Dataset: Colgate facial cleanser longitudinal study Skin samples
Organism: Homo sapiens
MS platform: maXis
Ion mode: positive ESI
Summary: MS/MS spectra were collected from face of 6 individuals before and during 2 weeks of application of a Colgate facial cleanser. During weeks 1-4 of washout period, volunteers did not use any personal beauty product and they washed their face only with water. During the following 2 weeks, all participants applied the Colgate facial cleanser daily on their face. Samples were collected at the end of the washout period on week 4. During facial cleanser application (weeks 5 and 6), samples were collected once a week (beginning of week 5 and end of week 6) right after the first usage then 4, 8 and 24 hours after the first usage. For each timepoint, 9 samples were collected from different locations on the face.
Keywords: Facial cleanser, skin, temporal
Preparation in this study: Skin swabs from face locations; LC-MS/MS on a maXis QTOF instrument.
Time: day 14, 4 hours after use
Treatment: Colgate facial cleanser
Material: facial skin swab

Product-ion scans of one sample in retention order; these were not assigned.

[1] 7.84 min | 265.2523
98.9848 / 87%
143.0818 / 99%
143.1454 / 56%
145.1014 / 39%
149.1257 / 58%
179.1771 / 40%
181.1678 / 100%
235.2047 / 53%
247.2496 / 84%

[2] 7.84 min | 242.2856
101.0940 / 62%
111.1136 / 89%
139.1161 / 57%
166.9883 / 75%
175.0865 / 100%
199.1083 / 89%
209.1944 / 70%
215.2001 / 80%
223.1295 / 52%
224.0953 / 61%

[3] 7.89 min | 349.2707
97.0983 / 16%
137.1378 / 9%
175.0889 / 18%
195.0952 / 15%
198.9284 / 5%
235.2125 / 11%
291.2666 / 21%
309.2801 / 23%
347.2442 / 30%
349.2754 / 100%

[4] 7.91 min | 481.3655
111.0454 / 10%
199.1062 / 8%
242.2129 / 12%
247.1698 / 9%
280.2589 / 8%
349.2144 / 11%
398.3377 / 10%
463.3909 / 11%
479.3345 / 58%
481.3639 / 100%

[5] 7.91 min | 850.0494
234.9697 / 6%
319.9406 / 6%
441.2760 / 7%
479.3505 / 7%
675.9673 / 16%
807.9998 / 100%
809.0009 / 18%
846.5690 / 7%
847.5560 / 13%
850.0453 / 35%

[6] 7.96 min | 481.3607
161.0928 / 8%
239.1536 / 9%
270.1845 / 10%
280.2697 / 14%
462.4208 / 11%
463.3829 / 8%
478.3603 / 15%
479.3539 / 17%
479.3774 / 19%
481.3643 / 100%

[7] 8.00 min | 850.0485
229.9166 / 13%
289.0734 / 10%
317.1791 / 11%
348.9739 / 10%
411.3696 / 11%
675.9877 / 43%
807.9870 / 100%
808.9987 / 16%
809.0322 / 12%
850.0424 / 46%

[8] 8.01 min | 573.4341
181.0821 / 34%
232.2187 / 25%
271.1738 / 27%
285.2414 / 33%
286.2401 / 25%
292.2259 / 25%
314.1678 / 25%
571.3806 / 58%
571.4027 / 43%
573.4390 / 100%

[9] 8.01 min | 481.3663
89.0581 / 9%
175.1291 / 9%
182.0829 / 9%
223.1243 / 13%
239.1480 / 9%
292.1388 / 9%
464.3856 / 9%
479.2806 / 10%
479.3552 / 35%
481.3659 / 100%

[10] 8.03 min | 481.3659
179.0741 / 11%
207.1332 / 8%
221.1032 / 9%
222.9165 / 8%
265.0939 / 13%
463.4027 / 17%
479.2773 / 35%
479.3376 / 78%
479.5337 / 10%
481.3648 / 100%

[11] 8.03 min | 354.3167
99.0587 / 23%
101.0429 / 21%
101.0553 / 20%
113.0961 / 19%
191.1799 / 29%
207.1373 / 27%
331.2995 / 59%
332.3100 / 51%
339.3344 / 17%
354.3183 / 100%

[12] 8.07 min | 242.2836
135.1249 / 16%
242.2849 / 100%

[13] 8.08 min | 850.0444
153.9934 / 12%
209.1232 / 11%
245.9345 / 14%
319.9330 / 11%
563.9705 / 9%
675.9761 / 11%
808.0040 / 100%
809.0036 / 38%
847.5416 / 13%
850.0421 / 42%

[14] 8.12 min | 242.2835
85.1018 / 7%
209.1869 / 6%
214.1319 / 5%
242.2870 / 100%

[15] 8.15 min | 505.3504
101.0591 / 9%
147.1070 / 8%
262.2445 / 7%
268.2337 / 12%
280.2655 / 8%
447.3076 / 9%
502.3291 / 7%
503.3313 / 7%
503.3820 / 16%
505.3451 / 100%

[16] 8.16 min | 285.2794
85.0986 / 13%
141.1204 / 14%
173.1535 / 11%
225.2218 / 10%
240.2381 / 11%
249.1838 / 10%
267.1600 / 12%
283.1146 / 12%
283.3050 / 11%
285.2825 / 100%

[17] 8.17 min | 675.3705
117.0905 / 17%
233.1712 / 6%
419.2427 / 6%
427.2492 / 7%
555.4215 / 9%
672.4432 / 6%
672.4865 / 7%
673.4413 / 6%
673.4783 / 10%
675.3664 / 100%

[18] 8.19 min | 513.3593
123.0407 / 15%
257.2435 / 25%
283.1272 / 9%
297.2229 / 28%
298.2233 / 11%
339.2236 / 10%
355.2593 / 10%
494.4586 / 25%
511.3962 / 9%
513.3624 / 100%

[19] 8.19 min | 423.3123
183.1165 / 13%
205.2047 / 13%
217.0401 / 10%
339.3191 / 13%
375.2243 / 12%
408.3703 / 10%
421.2284 / 23%
421.2829 / 12%
421.3414 / 10%
423.3170 / 100%

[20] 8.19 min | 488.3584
105.0328 / 15%
121.1010 / 17%
176.1468 / 12%
177.1609 / 19%
189.1650 / 22%
247.1266 / 13%
282.1458 / 16%
450.4233 / 14%
486.4401 / 17%
488.3573 / 100%

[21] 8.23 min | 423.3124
95.0773 / 6%
124.1223 / 7%
145.0872 / 5%
186.0432 / 4%
209.0791 / 6%
217.1936 / 10%
231.1674 / 4%
256.2303 / 6%
421.2473 / 10%
423.3127 / 100%

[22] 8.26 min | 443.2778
95.0838 / 6%
149.1370 / 7%
223.1590 / 5%
239.1891 / 5%
329.2443 / 5%
349.2880 / 4%
423.3523 / 10%
441.3369 / 6%
441.3682 / 13%
443.2786 / 100%

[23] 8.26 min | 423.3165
124.0935 / 51%
149.0582 / 100%
164.1095 / 42%
180.9909 / 30%
245.2241 / 28%
255.2412 / 38%
271.2498 / 36%
323.2592 / 29%
333.1416 / 31%
377.2235 / 38%

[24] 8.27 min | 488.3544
95.0868 / 10%
109.1034 / 24%
123.1177 / 25%
160.0417 / 26%
161.1300 / 13%
214.0878 / 20%
249.0798 / 11%
337.3181 / 11%
486.1221 / 11%
488.3577 / 100%

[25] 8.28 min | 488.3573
119.0927 / 10%
121.1094 / 13%
141.0791 / 11%
173.1336 / 12%
177.1622 / 10%
214.0930 / 17%
233.1472 / 14%
367.3386 / 11%
383.7127 / 10%
488.3555 / 100%

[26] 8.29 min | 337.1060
111.1156 / 15%
221.1577 / 16%
240.2646 / 23%
291.2446 / 13%
298.3123 / 33%
335.1852 / 22%
337.1074 / 100%

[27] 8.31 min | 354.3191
81.0674 / 31%
113.0244 / 20%
186.1129 / 18%
223.0925 / 18%
311.2816 / 17%
331.3062 / 100%
332.3109 / 24%
337.3116 / 19%
350.3120 / 25%
354.3192 / 73%

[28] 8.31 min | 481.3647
124.1163 / 56%
181.1151 / 40%
189.0107 / 44%
225.0399 / 42%
247.1348 / 42%
248.1226 / 43%
263.0943 / 50%
359.3002 / 42%
441.2856 / 42%
479.3488 / 100%

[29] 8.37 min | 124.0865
105.9528 / 1%
124.0859 / 100%

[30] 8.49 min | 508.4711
228.2256 / 34%
241.0949 / 26%
262.2506 / 27%
270.2450 / 85%
272.2531 / 39%
280.2656 / 83%
281.2113 / 29%
293.2103 / 23%
298.2797 / 27%
508.4772 / 100%

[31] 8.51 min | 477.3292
135.1176 / 14%
164.1079 / 12%
165.1286 / 14%
175.1468 / 14%
239.1979 / 12%
308.3242 / 12%
459.3945 / 18%
475.2679 / 14%
475.3266 / 12%
477.3256 / 100%

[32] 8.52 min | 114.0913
113.0613 / 27%
114.0915 / 100%

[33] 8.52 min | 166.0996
124.0869 / 20%
125.0687 / 16%
147.1168 / 13%
166.1010 / 100%

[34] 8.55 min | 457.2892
111.0464 / 21%
122.1082 / 26%
181.1237 / 25%
231.0829 / 21%
240.2445 / 22%
247.2445 / 28%
271.1609 / 20%
273.1807 / 23%
317.2900 / 20%
457.2914 / 100%

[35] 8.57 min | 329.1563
93.0633 / 16%
197.0689 / 23%
262.9193 / 19%
264.2041 / 14%
282.1942 / 26%
284.1482 / 20%
327.2574 / 14%
329.1578 / 100%

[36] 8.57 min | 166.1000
121.0986 / 12%
123.0807 / 9%
166.1006 / 100%

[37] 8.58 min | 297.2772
83.0882 / 93%
123.0582 / 56%
151.1390 / 69%
153.1698 / 54%
209.1874 / 49%
210.1945 / 56%
234.2277 / 100%
247.2392 / 87%
251.2374 / 53%
257.1206 / 52%

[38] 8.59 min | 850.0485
115.0780 / 5%
291.2127 / 7%
359.9495 / 8%
655.9716 / 5%
675.9771 / 8%
693.9945 / 6%
808.0051 / 100%
809.0305 / 16%
847.5805 / 6%
850.0408 / 42%

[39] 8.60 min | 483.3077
181.0823 / 9%
183.0966 / 8%
195.0652 / 7%
226.1926 / 7%
229.1382 / 10%
237.1123 / 7%
256.1994 / 7%
323.2347 / 7%
481.2643 / 8%
483.3054 / 100%

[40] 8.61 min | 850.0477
236.9656 / 6%
297.1683 / 6%
319.9315 / 6%
411.2464 / 5%
519.3643 / 5%
575.4135 / 5%
675.9817 / 11%
808.0003 / 100%
808.9999 / 20%
850.0565 / 23%

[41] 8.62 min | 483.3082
87.0472 / 8%
175.1152 / 8%
175.1374 / 11%
251.0887 / 8%
327.2490 / 8%
443.2141 / 6%
465.4335 / 8%
480.3728 / 9%
481.3711 / 18%
483.3090 / 100%

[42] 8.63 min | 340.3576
101.0572 / 3%
123.1181 / 4%
138.1350 / 4%
139.1022 / 1%
212.2040 / 2%
240.2389 / 3%
321.2726 / 1%
338.3406 / 16%
340.3602 / 100%

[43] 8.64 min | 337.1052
97.1030 / 11%
125.1303 / 7%
150.1366 / 8%
180.1023 / 7%
212.1994 / 8%
265.2509 / 14%
279.3063 / 7%
298.3210 / 6%
321.3213 / 6%
337.1074 / 100%

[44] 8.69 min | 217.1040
182.8932 / 15%
217.1063 / 100%

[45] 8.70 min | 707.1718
117.0975 / 13%
167.0451 / 13%
235.1388 / 16%
297.1017 / 13%
299.0591 / 23%
301.0560 / 15%
355.0659 / 24%
358.0614 / 13%
430.0785 / 14%
707.1681 / 100%

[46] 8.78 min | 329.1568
114.1301 / 16%
125.0942 / 29%
211.0539 / 26%
284.1659 / 17%
286.2713 / 21%
311.2288 / 12%
327.1241 / 24%
327.2610 / 31%
327.3667 / 25%
329.1576 / 100%

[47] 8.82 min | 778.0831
175.1334 / 28%
215.1488 / 19%
291.2197 / 20%
449.9518 / 20%
561.9841 / 22%
693.9887 / 100%
736.0435 / 40%
775.5627 / 39%
776.5653 / 26%
778.0858 / 38%

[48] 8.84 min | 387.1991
98.9847 / 10%
108.0449 / 9%
141.0508 / 7%
159.1101 / 8%
169.0851 / 13%
255.1142 / 10%
291.1298 / 10%
385.2163 / 8%
385.2503 / 15%
387.2003 / 100%

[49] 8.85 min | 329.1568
108.0508 / 13%
269.1563 / 12%
284.8153 / 10%
285.1908 / 8%
311.1523 / 11%
327.1743 / 6%
327.2420 / 8%
327.3199 / 13%
329.1562 / 100%

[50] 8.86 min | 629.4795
254.2471 / 10%
273.1882 / 100%
301.2193 / 38%
311.2590 / 12%
339.2881 / 10%
340.2871 / 10%
347.2288 / 22%
611.4700 / 70%
612.4840 / 24%
629.4813 / 33%

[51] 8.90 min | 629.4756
121.1103 / 21%
265.2523 / 20%
273.1830 / 86%
274.1962 / 25%
301.2214 / 100%
311.2547 / 74%
339.2835 / 48%
611.4738 / 57%
612.4708 / 47%
613.4702 / 21%

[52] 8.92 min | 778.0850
87.0426 / 11%
103.0732 / 9%
203.1318 / 9%
449.9545 / 20%
561.9695 / 9%
581.9868 / 9%
693.9894 / 100%
694.9986 / 15%
736.0430 / 27%
778.0742 / 17%

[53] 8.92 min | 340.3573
181.0915 / 17%
242.2205 / 17%
265.2198 / 13%
268.2594 / 13%
296.2854 / 11%
312.1424 / 11%
338.0953 / 13%
338.3406 / 22%
340.3607 / 100%

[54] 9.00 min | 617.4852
110.1024 / 27%
117.0876 / 54%
175.1290 / 29%
273.1852 / 27%
285.2492 / 42%
287.2055 / 34%
327.2979 / 25%
339.2961 / 26%
599.4714 / 100%
600.4664 / 29%

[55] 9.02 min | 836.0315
115.1119 / 17%
117.0946 / 20%
121.0732 / 17%
227.2030 / 20%
243.1526 / 15%
429.9452 / 16%
808.0077 / 67%
808.0527 / 23%
832.6620 / 15%
836.0305 / 100%

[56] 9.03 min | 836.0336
117.0903 / 28%
155.1059 / 24%
175.1290 / 33%
177.1528 / 18%
228.9044 / 18%
233.1742 / 28%
675.9860 / 26%
807.9879 / 29%
833.6459 / 18%
836.0366 / 100%

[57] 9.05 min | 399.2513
111.1145 / 58%
153.0910 / 90%
199.0688 / 72%
243.1022 / 100%
271.1581 / 80%
305.2085 / 99%
334.3253 / 63%
337.1610 / 54%
355.1980 / 56%
397.2162 / 54%

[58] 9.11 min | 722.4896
327.0797 / 27%
439.2040 / 33%
495.2618 / 55%
496.2681 / 23%
551.3270 / 43%
552.3269 / 20%
607.3855 / 42%
608.3939 / 26%
663.4565 / 100%
664.4592 / 35%

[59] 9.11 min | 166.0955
124.0814 / 10%
166.0972 / 100%

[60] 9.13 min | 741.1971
239.0950 / 22%
299.0621 / 100%
300.0617 / 37%
359.0330 / 21%
360.0323 / 15%
415.0387 / 18%
429.0930 / 36%
431.0845 / 17%
503.1088 / 25%
504.1115 / 39%

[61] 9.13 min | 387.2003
157.0788 / 9%
223.0588 / 6%
250.9989 / 6%
281.0484 / 5%
329.0050 / 8%
380.9885 / 3%
385.1840 / 9%
387.2020 / 100%

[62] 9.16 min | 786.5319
124.0868 / 100%
125.0833 / 22%
439.2035 / 20%
495.2645 / 25%
551.3273 / 25%
552.3341 / 21%
607.3962 / 21%
663.4521 / 83%
664.4549 / 27%
786.5305 / 21%

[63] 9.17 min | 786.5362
123.0938 / 10%
124.0870 / 100%
251.0496 / 8%
327.0790 / 14%
439.2003 / 11%
551.3351 / 13%
607.4022 / 9%
663.4547 / 65%
664.4614 / 17%
786.5317 / 10%

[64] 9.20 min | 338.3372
97.0649 / 21%
109.0985 / 17%
137.0599 / 35%
139.1478 / 23%
189.1350 / 18%
201.1633 / 23%
257.1514 / 6%
281.1362 / 21%
319.2975 / 19%
338.3396 / 100%

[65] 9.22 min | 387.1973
107.0787 / 19%
163.1052 / 11%
184.0618 / 19%
206.0930 / 20%
220.1736 / 12%
222.1414 / 19%
225.0479 / 29%
385.2625 / 22%
385.2994 / 12%
387.1985 / 100%

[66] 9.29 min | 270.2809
115.0700 / 83%
123.1189 / 55%
159.1189 / 96%
175.1084 / 41%
197.2201 / 61%
211.2020 / 54%
217.1945 / 59%
251.2001 / 95%
251.2387 / 100%
267.2316 / 91%

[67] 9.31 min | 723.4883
327.0791 / 18%
439.1998 / 54%
440.2065 / 14%
495.2610 / 49%
496.2724 / 20%
551.3287 / 36%
607.3827 / 48%
608.3832 / 12%
663.4481 / 100%
664.4517 / 44%

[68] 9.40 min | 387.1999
123.0406 / 15%
162.1367 / 20%
201.1638 / 14%
322.3062 / 26%
328.1569 / 20%
384.3247 / 17%
385.2513 / 19%
385.3086 / 28%
385.3484 / 33%
387.1990 / 100%

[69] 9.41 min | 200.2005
98.0509 / 4%
200.1985 / 100%

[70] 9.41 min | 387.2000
157.0861 / 23%
250.9933 / 16%
291.2592 / 18%
299.0661 / 10%
367.3081 / 13%
372.2108 / 12%
385.2605 / 13%
385.2890 / 27%
385.3488 / 57%
387.1997 / 100%

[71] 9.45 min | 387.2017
156.1001 / 11%
191.1524 / 24%
227.1398 / 12%
283.1574 / 10%
327.0244 / 18%
327.0723 / 12%
385.2528 / 16%
385.2919 / 14%
385.3522 / 10%
387.2012 / 100%

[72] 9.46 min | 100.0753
100.0746 / 100%
100.1132 / 15%

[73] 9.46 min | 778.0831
117.0856 / 12%
215.9764 / 12%
225.9305 / 9%
234.9648 / 11%
256.9726 / 9%
317.9385 / 10%
561.9950 / 9%
693.9872 / 100%
736.0477 / 28%
778.0801 / 39%

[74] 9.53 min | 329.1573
124.0880 / 34%
171.1172 / 22%
229.1203 / 30%
243.1537 / 20%
245.8783 / 22%
269.1327 / 32%
295.2188 / 40%
309.2038 / 23%
327.3037 / 20%
329.1566 / 100%

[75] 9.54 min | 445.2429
181.9757 / 15%
213.1095 / 18%
223.0658 / 24%
342.9952 / 16%
385.1852 / 16%
429.1135 / 14%
443.2514 / 15%
443.2960 / 52%
443.3278 / 29%
445.2408 / 100%

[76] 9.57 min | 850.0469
117.0941 / 6%
175.1369 / 5%
299.0633 / 5%
319.9358 / 5%
371.0924 / 7%
563.9576 / 5%
675.9748 / 10%
807.9990 / 100%
809.0059 / 16%
850.0471 / 41%

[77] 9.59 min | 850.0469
175.1324 / 5%
355.0739 / 9%
359.9402 / 5%
543.9635 / 5%
563.9714 / 4%
675.9830 / 15%
676.9918 / 7%
808.0038 / 100%
808.9959 / 18%
850.0452 / 55%

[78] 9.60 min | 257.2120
111.0853 / 73%
176.0845 / 100%
201.1862 / 50%
224.1662 / 52%
225.0762 / 67%

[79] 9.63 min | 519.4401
95.0822 / 11%
111.0757 / 13%
115.0694 / 13%
162.1042 / 12%
229.2007 / 8%
235.0958 / 8%
243.1551 / 10%
286.2376 / 10%
503.4543 / 9%
519.4379 / 100%

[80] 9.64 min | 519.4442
101.0983 / 12%
109.0737 / 19%
120.0875 / 11%
203.1771 / 15%
223.0683 / 11%
280.2570 / 25%
282.0524 / 13%
312.2570 / 15%
502.2384 / 12%
519.4391 / 100%

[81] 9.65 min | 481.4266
176.1259 / 24%
197.1850 / 21%
226.2151 / 100%
254.2514 / 71%
255.2302 / 20%
273.2584 / 21%
282.2747 / 22%
289.2065 / 24%
301.3046 / 22%
481.4289 / 62%

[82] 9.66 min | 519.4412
82.0781 / 11%
89.0674 / 11%
135.1133 / 16%
149.1308 / 11%
209.1858 / 11%
210.1930 / 13%
276.1946 / 14%
280.2686 / 17%
299.0616 / 15%
519.4460 / 100%

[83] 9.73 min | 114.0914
93.9605 / 16%
114.0908 / 100%

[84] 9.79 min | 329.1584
97.0971 / 29%
145.0970 / 14%
243.1221 / 12%
251.1216 / 20%
251.2036 / 23%
262.8978 / 7%
282.2674 / 23%
310.3026 / 21%
327.2422 / 18%
329.1587 / 100%

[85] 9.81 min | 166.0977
120.0747 / 6%
166.1009 / 100%

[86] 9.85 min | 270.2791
101.0548 / 6%
171.0807 / 10%
195.1364 / 11%
213.1312 / 10%
252.1909 / 10%
270.2755 / 100%

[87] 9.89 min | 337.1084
139.1037 / 12%
170.1527 / 13%
207.1473 / 15%
217.0805 / 12%
223.1256 / 22%
282.2781 / 11%
335.2203 / 10%
337.1091 / 100%

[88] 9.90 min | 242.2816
113.1378 / 12%
242.2817 / 100%

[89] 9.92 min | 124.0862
105.9526 / 2%
124.0869 / 100%

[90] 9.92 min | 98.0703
91.7040 / 5%
98.0695 / 100%

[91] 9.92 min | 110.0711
82.9356 / 13%
98.9496 / 6%
100.9496 / 28%
110.0687 / 100%

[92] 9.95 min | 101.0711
98.5021 / 7%
101.0701 / 100%

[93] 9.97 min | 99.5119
87.0061 / 17%
88.0025 / 43%
99.5126 / 100%
